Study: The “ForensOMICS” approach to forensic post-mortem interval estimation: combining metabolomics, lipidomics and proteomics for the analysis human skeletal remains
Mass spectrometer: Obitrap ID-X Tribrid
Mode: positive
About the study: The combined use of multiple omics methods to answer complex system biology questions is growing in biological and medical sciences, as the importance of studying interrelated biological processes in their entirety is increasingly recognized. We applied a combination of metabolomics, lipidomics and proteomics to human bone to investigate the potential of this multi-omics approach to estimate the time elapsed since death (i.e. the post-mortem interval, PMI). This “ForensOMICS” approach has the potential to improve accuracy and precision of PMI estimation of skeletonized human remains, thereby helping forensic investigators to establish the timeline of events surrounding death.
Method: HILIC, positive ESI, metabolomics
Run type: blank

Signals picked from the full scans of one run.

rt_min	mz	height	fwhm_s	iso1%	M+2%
6.89	114.091	3.0e4	18	-	-
6.89	440.322	2.9e4	10	-	-
6.90	598.419	4.4e4	6	-	-
6.90	564.071	3.7e4	8	-	-
6.90	837.090	3.7e4	4	-	-
6.90	350.327	2.4e4	3	-	-
6.91	301.888	1.1e5	4	-	-
6.91	602.944	3.1e4	2	-	-
6.91	757.035	4.2e4	6	-	-
6.91	612.426	3.8e4	9	-	-
6.91	892.543	3.8e4	27	-	-
6.91	627.436	3.7e4	23	-	-
6.91	445.790	3.6e4	5	-	-
6.91	305.303	3.4e4	13	-	-
6.91	592.389	3.2e4	8	-	-
6.91	562.342	3.1e4	3	-	-
6.91	702.503	2.7e4	6	-	-
6.92	524.004	2.4e4	5	-	-
6.93	685.565	4.0e4	5	-	-
6.93	844.586	3.3e4	10	-	-
6.93	701.560	2.8e4	7	-	-
6.94	173.458	1.4e5	4	-	-
6.94	460.312	9.4e4	18	-	-
6.94	349.183	4.3e4	13	-	-
6.94	305.157	3.9e4	9	-	-
6.94	469.862	3.2e4	22	-	-
6.94	663.453	2.8e4	7	-	-
6.94	490.286	2.7e4	7	-	-
6.94	242.284	2.4e4	5	-	-
6.95	622.894	6.3e4	2	-	-
6.95	668.983	4.9e4	12	-	-
6.95	629.972	4.8e4	37	-	-
6.95	710.948	3.7e4	9	-	-
6.95	534.311	2.7e4	14	-	-
6.95	563.932	2.4e4	4	-	-
6.96	172.152	2.3e4	9	-	-
6.97	548.364	5.9e4	10	-	-
6.97	666.130	5.8e4	9	-	-
6.97	666.922	4.7e4	8	-	-
6.97	240.152	3.4e4	29	-	-
6.97	804.489	3.4e4	15	-	-
6.97	167.154	3.3e4	10	-	-
6.97	968.166	3.3e4	10	-	-
6.97	198.127	3.3e4	6	-	-
6.97	446.260	3.2e4	20	-	-
6.97	779.047	3.2e4	3	-	-
6.97	578.338	2.9e4	5	-	-
6.97	277.191	2.4e4	7	-	-
6.97	767.988	2.4e4	6	-	-
6.98	538.679	4.9e4	6	-	-
6.98	745.471	3.5e4	6	-	-
6.98	204.967	3.4e4	10	-	-
6.99	178.143	6.4e4	7	-	-
6.99	493.818	3.4e4	3	-	-
6.99	454.787	2.9e4	4	-	-
7.00	146.117	3.3e4	6	-	-
7.00	479.643	3.2e4	5	-	-
7.01	543.340	2.9e4	12	-	-
7.02	519.777	3.3e4	16	-	-
7.03	412.784	3.6e4	6	-	-
7.03	641.539	3.5e4	12	-	-
7.03	624.958	3.2e4	9	-	-
7.03	597.380	3.0e4	5	-	-
7.03	279.231	2.9e4	5	-	-
7.03	227.128	2.6e4	5	-	-
7.04	289.237	3.6e4	36	-	-
7.04	582.592	2.5e4	7	-	-
7.05	637.114	4.8e4	15	-	-
7.05	380.337	3.3e4	25	-	-
7.05	196.126	2.9e4	10	-	-
7.05	284.178	2.5e4	4	-	-
7.05	936.568	2.3e4	6	-	-
7.06	651.455	8.4e4	3	-	-
7.06	629.470	8.3e4	3	-	-
7.06	370.736	6.0e4	2	-	-
7.06	762.050	5.4e4	15	-	-
7.06	902.628	4.6e4	40	-	-
7.06	423.777	4.3e4	10	-	-
7.06	735.022	4.3e4	19	-	-
7.06	805.575	4.3e4	16	-	-
7.06	784.063	4.1e4	35	-	-
7.06	141.958	4.1e4	26	-	-
7.06	789.612	4.1e4	8	-	-
7.06	393.210	4.0e4	5	-	-
7.06	333.300	3.8e4	16	-	-
7.06	641.072	3.7e4	12	-	-
7.06	833.638	3.6e4	10	-	-
7.06	350.326	3.5e4	13	-	-
7.06	844.586	3.4e4	6	-	-
7.06	171.138	2.9e4	9	-	-
7.08	888.110	5.6e4	17	-	-
7.08	563.430	4.5e4	10	-	-
7.08	635.406	3.9e4	4	-	-
7.08	147.113	3.7e4	16	-	-
7.08	741.467	3.6e4	5	-	-
7.08	445.790	3.5e4	9	-	-
7.08	305.157	3.1e4	4	-	-
7.09	377.327	3.3e4	31	-	-
7.10	837.090	3.5e4	8	-	-
7.10	279.231	3.2e4	7	-	-
7.11	946.152	3.9e4	15	-	-
7.11	828.089	2.3e4	3	-	-
7.12	372.260	1.5e5	56	-	-
7.12	569.068	4.8e4	5	-	-
7.12	342.212	4.8e4	77	-	-
7.12	378.358	4.5e4	10	-	-
7.12	607.959	3.6e4	10	-	-
7.12	518.316	3.2e4	13	-	-
7.12	584.473	2.9e4	5	-	-
7.12	490.286	2.6e4	8	-	-
7.12	745.585	2.3e4	4	-	-
7.13	815.077	3.7e4	2	-	-
7.13	907.564	3.6e4	7	140	-
7.13	716.435	3.1e4	12	-	-
7.14	646.969	2.9e4	9	-	-
7.15	295.226	3.0e4	8	-	-
7.17	410.788	1.8e5	4	-	-
7.17	143.959	1.6e5	8	-	-
7.17	186.981	1.6e5	9	-	-
7.17	427.814	1.4e5	4	-	-
7.17	280.867	1.3e5	4	-	-
7.17	488.822	1.3e5	4	-	-
7.17	161.969	1.2e5	5	-	-
7.17	428.798	1.1e5	4	-	-
7.17	308.887	1.0e5	6	-	-
7.17	638.700	7.1e4	8	-	-
7.17	145.954	6.2e4	13	-	-
7.17	163.965	5.9e4	7	-	-
7.17	283.876	4.6e4	6	-	-
7.17	519.042	3.1e4	4	-	-
7.17	583.744	2.9e4	9	-	-
7.18	140.995	1.4e5	9	-	-
7.18	141.983	7.2e4	9	-	-
7.18	578.369	2.6e4	5	-	-
7.19	587.738	1.7e5	3	-	-
7.19	301.888	1.7e5	4	-	-
7.19	487.811	8.2e4	3	-	-
7.19	142.991	7.2e4	7	-	-
7.19	412.783	7.0e4	3	-	-
7.19	510.826	6.9e4	6	-	-
7.19	429.810	4.0e4	4	-	-
7.19	451.814	3.8e4	3	-	-
7.19	519.777	3.6e4	8	-	-
7.19	236.938	3.5e4	36	-	-
7.19	204.966	3.1e4	6	-	-
7.20	539.049	7.2e4	11	-	-
7.20	663.453	4.0e4	14	-	-
7.20	844.586	3.5e4	5	-	-
7.20	401.763	3.1e4	11	-	-
7.20	550.920	2.8e4	5	-	-
7.20	760.462	2.6e4	6	-	-
7.21	539.718	4.0e4	7	-	-
7.21	518.317	2.5e4	8	-	-
7.22	833.638	5.6e4	6	-	-
7.22	887.608	5.5e4	3	-	-
7.22	805.575	4.4e4	7	-	-
7.22	479.643	4.4e4	12	-	-
7.22	965.717	4.3e4	23	-	-
7.22	680.805	4.3e4	8	-	-
7.22	600.382	3.7e4	11	-	-
7.22	279.159	3.2e4	13	-	-
7.22	524.004	3.0e4	5	-	-
7.22	578.747	2.7e4	7	-	-
7.23	800.560	4.5e4	16	-	-
7.23	611.721	4.2e4	5	-	-
7.23	589.760	3.1e4	16	-	-
7.24	504.338	7.6e4	47	-	-
7.24	901.624	7.4e4	6	-	-
7.24	673.998	5.7e4	23	-	-
7.24	783.562	5.3e4	4	-	-
7.24	837.089	4.9e4	3	-	-
7.24	666.468	3.9e4	18	-	-
7.24	585.946	3.6e4	14	-	-
7.24	607.959	3.4e4	40	-	-
7.24	708.444	3.1e4	14	-	-
7.24	804.489	3.0e4	21	-	-
7.24	584.473	2.9e4	5	-	-
7.24	167.154	2.4e4	6	-	-
7.25	664.419	6.1e4	19	-	-
7.26	761.548	4.9e4	31	-	-
7.26	373.263	3.4e4	11	-	-
7.27	416.286	1.3e5	46	-	-
7.27	437.236	4.9e4	19	-	-
7.27	393.210	4.0e4	14	-	-
7.27	592.390	3.6e4	32	-	-
7.27	636.416	3.3e4	14	-	-
7.27	892.542	3.2e4	25	-	-
7.27	490.286	2.9e4	5	-	-
7.27	305.303	2.7e4	11	-	-
7.27	242.284	2.4e4	5	-	-
7.28	173.460	2.0e5	5	-	-
7.28	607.763	5.1e4	11	-	-
7.28	656.415	3.6e4	8	-	-
7.28	598.085	3.0e4	4	-	-
7.28	329.236	2.6e4	7	-	-
7.30	469.863	3.2e4	10	-	-
7.31	666.131	3.1e4	5	-	-
7.32	536.403	4.7e4	13	-	-
7.32	680.987	3.8e4	6	-	-
7.32	612.760	3.0e4	16	-	-
7.32	661.416	2.8e4	4	-	-
7.32	723.459	2.3e4	4	-	-
7.32	663.454	2.3e4	2	-	-
7.33	354.285	2.6e4	13	-	-
7.33	646.521	2.5e4	4	-	-
7.34	474.290	3.1e4	22	-	-
7.34	281.904	2.4e4	7	-	-
7.35	885.549	5.3e4	8	-	-
7.35	611.721	5.3e4	6	-	-
7.35	656.303	5.1e4	6	-	-
7.35	563.431	4.3e4	11	49	-
7.35	514.390	3.5e4	24	-	-
7.35	828.514	3.4e4	4	-	-
7.35	331.002	2.9e4	10	-	-
7.35	837.090	2.6e4	8	-	-
7.35	844.585	2.4e4	6	-	-
7.36	306.892	1.1e5	7	-	-
7.36	481.261	2.6e4	4	-	-
7.37	741.466	5.5e4	8	-	-
7.37	550.920	3.6e4	4	-	-
7.37	624.956	3.6e4	10	-	-
7.37	997.283	3.5e4	4	-	-
7.37	754.975	3.3e4	6	-	-
7.37	223.117	3.2e4	4	-	-
7.37	279.231	3.0e4	15	-	-
7.37	103.955	2.8e4	5	-	-
7.37	130.162	2.7e4	12	-	-
7.37	710.948	2.6e4	4	-	-
7.37	138.066	2.6e4	5	-	-
7.37	440.322	2.5e4	6	-	-
7.37	490.286	2.5e4	4	-	-
7.38	740.037	5.2e4	12	-	-
7.38	656.192	3.6e4	5	-	-
7.38	666.087	3.5e4	6	-	-
7.38	196.126	3.3e4	12	-	-
7.38	261.131	2.7e4	7	-	-
7.38	635.408	2.4e4	3	-	-
7.39	494.319	4.2e4	21	-	-
7.39	564.072	3.1e4	5	-	-
7.40	820.512	4.5e4	12	-	-
7.40	123.964	2.9e4	5	-	-
7.42	349.183	5.7e4	8	-	-
7.42	945.650	4.9e4	24	-	-
7.42	636.415	3.6e4	4	-	-
7.42	637.114	3.1e4	6	-	-
7.42	696.512	2.5e4	6	-	-
7.43	668.983	3.4e4	10	-	-
7.43	735.021	3.1e4	6	-	-
7.44	641.404	3.5e4	6	-	-
7.44	666.130	3.3e4	6	-	-
7.44	644.459	3.0e4	5	-	-
7.44	158.964	2.8e4	11	-	-
7.45	805.576	2.9e4	3	-	-
7.46	583.075	4.1e4	13	-	-
7.46	469.862	2.4e4	3	-	-
7.47	453.785	4.9e4	4	-	-
7.47	223.117	2.6e4	4	-	-
7.47	842.527	2.5e4	6	-	-
7.47	380.337	2.3e4	7	-	-
7.47	385.379	2.3e4	7	-	-
7.48	718.024	6.7e4	6	-	-
7.48	741.466	5.4e4	14	-	-
7.48	301.888	4.1e4	22	-	-
7.48	430.265	3.7e4	56	-	-
7.48	729.591	3.6e4	17	-	-
7.48	607.763	3.6e4	14	-	-
7.48	145.954	3.4e4	14	-	-
7.48	554.392	3.3e4	7	-	-
7.48	757.036	3.2e4	5	-	-
7.48	665.796	2.8e4	14	-	-
7.48	562.342	2.8e4	4	-	-
7.48	719.896	2.3e4	5	-	-
7.50	668.983	3.1e4	22	-	-
7.50	138.066	3.0e4	4	-	-
7.51	489.806	4.7e4	6	-	-
7.51	638.700	3.8e4	21	-	-
7.51	655.413	3.6e4	5	-	-
7.51	723.460	3.4e4	14	-	-
7.51	495.814	2.9e4	16	-	-
7.51	612.427	2.8e4	4	-	-
7.51	745.473	2.6e4	5	-	-
7.52	512.822	3.9e4	17	-	-
7.52	646.970	2.5e4	3	-	-
7.53	492.816	4.0e4	18	-	-
7.53	663.453	3.9e4	13	-	-
7.53	469.799	3.7e4	11	-	-
7.53	506.392	3.7e4	13	-	-
7.53	680.762	3.5e4	6	-	-
7.53	582.592	3.3e4	15	-	-
7.53	103.955	3.3e4	6	-	-
7.53	674.500	2.9e4	11	-	-
7.53	284.178	2.5e4	9	-	-
7.53	965.716	2.4e4	23	-	-
7.56	690.995	2.7e4	3	-	-
7.57	518.317	2.5e4	6	-	-
7.59	946.153	3.4e4	8	-	-
7.59	510.436	3.0e4	37	-	-
7.59	837.087	2.7e4	4	-	-
7.61	173.461	1.3e5	4	-	-
7.61	164.128	4.4e4	5	-	-
7.61	393.210	3.2e4	24	-	-
7.61	132.102	2.6e4	7	-	-
7.61	543.340	2.6e4	5	-	-
7.61	186.956	2.5e4	8	-	-
7.61	469.862	2.4e4	9	-	-
7.61	887.609	2.3e4	6	145	-
7.62	597.046	4.4e4	19	-	-
7.62	597.750	3.8e4	9	-	-
7.62	583.743	3.7e4	4	-	-
7.62	550.920	3.6e4	8	-	-
7.62	806.076	3.3e4	17	-	-
7.62	445.790	3.3e4	10	-	-
7.62	350.327	2.9e4	20	-	-
7.62	427.814	2.8e4	7	-	-
7.62	844.586	2.6e4	6	-	-
7.62	130.162	2.5e4	25	-	-
7.62	811.511	2.3e4	4	-	-
7.63	600.383	3.0e4	21	-	-
7.63	572.933	3.0e4	14	-	-
7.63	945.651	2.8e4	5	-	-
7.63	924.641	2.4e4	18	-	-
7.64	308.887	3.5e4	23	-	-
7.64	685.565	2.4e4	16	-	-
7.64	142.991	2.3e4	6	-	-
7.65	612.426	3.3e4	15	-	-
7.65	735.022	3.0e4	18	-	-
7.65	936.566	2.5e4	8	-	-
7.66	585.946	2.6e4	6	-	-
7.66	373.263	2.6e4	31	-	-
7.66	690.996	2.4e4	4	-	-
7.66	506.392	2.3e4	2	-	-
7.67	828.516	2.4e4	14	-	-
7.69	713.009	3.7e4	14	-	-
7.69	554.393	3.1e4	5	-	-
7.69	354.285	2.8e4	19	-	-
7.69	227.127	2.5e4	86	-	-
7.70	636.445	4.3e4	4	-	-
7.70	757.035	2.5e4	3	-	-
7.70	138.066	2.4e4	39	-	-
7.70	277.128	2.3e4	4	-	-
7.71	173.459	1.2e5	2	-	-
7.71	626.397	4.2e4	12	-	-
7.71	910.123	2.3e4	3	-	-
7.72	815.077	3.3e4	22	-	-
7.72	886.051	2.8e4	18	-	-
7.72	646.969	2.3e4	33	-	-
7.73	541.418	3.6e4	7	-	-
7.74	568.734	4.9e4	7	-	-
7.74	536.403	4.1e4	8	-	-
7.74	888.111	2.9e4	15	-	-
7.74	518.316	2.9e4	9	-	-
7.74	602.944	2.6e4	3	-	-
7.76	480.786	4.6e4	5	-	-
7.76	464.634	3.8e4	11	-	-
7.76	288.922	3.5e4	10	-	-
7.76	946.152	3.5e4	6	-	-
7.76	828.089	3.4e4	9	-	-
7.76	848.515	2.4e4	5	-	-
7.76	556.442	2.3e4	6	-	-
7.77	158.964	3.5e4	10	-	-
7.77	172.152	2.7e4	55	-	-
7.77	236.938	2.6e4	10	-	-
7.78	651.455	3.4e4	21	-	-
7.78	470.368	2.9e4	13	-	-
7.79	226.951	7.2e4	6	-	-
7.79	281.904	4.4e4	19	-	-
7.79	636.416	2.6e4	6	-	-
7.79	156.113	2.4e4	41	-	-
7.80	173.459	1.6e5	2	-	-
7.80	216.922	4.2e4	5	-	-
7.80	690.996	3.1e4	6	-	-
7.80	349.892	3.1e4	13	-	-
7.80	103.955	2.4e4	12	-	-
7.80	371.299	2.3e4	13	-	-
7.81	519.042	3.1e4	14	-	-
7.83	762.050	3.7e4	33	-	-
7.84	611.053	5.4e4	7	-	-
7.84	333.300	2.7e4	8	-	-
7.84	514.390	2.7e4	13	-	-
7.84	305.303	2.5e4	21	-	-
7.85	902.627	2.6e4	4	-	-
7.85	440.322	2.4e4	81	-	-
7.85	924.641	2.4e4	11	-	-
7.86	842.525	3.2e4	4	-	-
7.86	158.154	2.5e4	7	-	-
7.86	370.736	2.5e4	4	-	-
7.88	519.376	3.2e4	4	-	-
7.88	437.236	2.8e4	7	-	-
7.88	481.262	2.7e4	8	-	-
7.88	202.180	2.4e4	14	-	-
7.90	283.050	2.3e4	3	-	-
7.91	340.047	4.7e4	4	-	-
7.91	713.066	3.8e4	3	-	-
7.91	776.486	3.5e4	12	-	-
7.91	715.064	3.1e4	3	-	-
7.91	569.070	2.4e4	4	-	-
7.91	636.415	2.3e4	5	-	-
7.92	338.050	4.9e4	4	-	-
7.92	285.047	4.4e4	3	-	-
7.92	287.044	3.5e4	3	-	-
